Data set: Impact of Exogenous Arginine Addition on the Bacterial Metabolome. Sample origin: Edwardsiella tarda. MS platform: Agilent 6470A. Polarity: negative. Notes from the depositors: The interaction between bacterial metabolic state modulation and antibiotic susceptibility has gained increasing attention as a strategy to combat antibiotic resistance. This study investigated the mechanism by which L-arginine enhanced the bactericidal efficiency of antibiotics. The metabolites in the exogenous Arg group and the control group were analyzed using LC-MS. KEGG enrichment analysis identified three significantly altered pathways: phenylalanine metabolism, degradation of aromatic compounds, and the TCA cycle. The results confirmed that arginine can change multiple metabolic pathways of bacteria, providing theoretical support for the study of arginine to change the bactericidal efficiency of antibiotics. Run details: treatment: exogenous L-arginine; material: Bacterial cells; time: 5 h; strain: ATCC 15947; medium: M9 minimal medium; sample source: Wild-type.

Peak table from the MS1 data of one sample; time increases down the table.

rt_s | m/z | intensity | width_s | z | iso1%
405 | 555.0276 | 6.4e5 | 5 | - | -
405 | 452.9796 | 4.8e5 | 7 | - | -
405 | 332.9783 | 4.8e5 | 5 | - | -
406 | 603.0063 | 5.0e5 | 8 | - | -
406 | 472.9849 | 4.8e5 | 27 | - | -
406 | 599.0139 | 6.1e5 | 26 | - | -
406 | 428.9792 | 4.9e5 | 5 | - | -
407 | 587.0144 | 1.2e6 | 43 | - | -
407 | 431.1970 | 1.0e6 | 3 | - | -
407 | 619.0215 | 9.7e5 | 29 | - | -
407 | 535.0011 | 8.5e5 | 43 | - | -
407 | 519.0073 | 8.3e5 | 39 | - | -
407 | 561.0176 | 8.0e5 | 29 | - | -
407 | 591.0294 | 7.7e5 | 19 | - | -
407 | 506.9885 | 7.4e5 | 34 | - | -
407 | 647.0152 | 7.3e5 | 33 | - | -
407 | 693.0385 | 4.9e5 | 21 | - | -
407 | 265.1418 | 3.2e6 | 4 | - | -
407 | 210.0765 | 1.4e6 | 4 | - | -
407 | 200.0113 | 8.6e5 | 3 | - | -
407 | 333.1292 | 7.5e5 | 2 | - | -
407 | 251.1649 | 7.5e5 | 3 | - | -
407 | 581.0262 | 7.1e5 | 35 | - | -
408 | 459.2023 | 3.0e6 | 4 | 1 | 31
408 | 637.0095 | 5.1e5 | 26 | - | -
408 | 496.9857 | 4.6e5 | 11 | - | -
409 | 384.1663 | 7.4e5 | 4 | - | -
409 | 242.1758 | 7.7e5 | 10 | - | -
410 | 301.1208 | 2.2e6 | 6 | - | -
410 | 336.9732 | 6.0e5 | 5 | - | -
410 | 647.0539 | 5.4e5 | 16 | - | -
410 | 571.0222 | 5.3e5 | 17 | - | -
410 | 295.1523 | 5.1e5 | 4 | - | -
410 | 416.9795 | 4.7e5 | 7 | - | -
411 | 227.1648 | 2.5e6 | 5 | - | -
411 | 395.2433 | 8.5e5 | 3 | - | -
411 | 651.0279 | 8.1e5 | 29 | - | -
411 | 240.9281 | 5.9e5 | 64 | - | -
411 | 434.0126 | 5.3e5 | 6 | - | -
412 | 532.2291 | 3.2e6 | 5 | 1 | 23
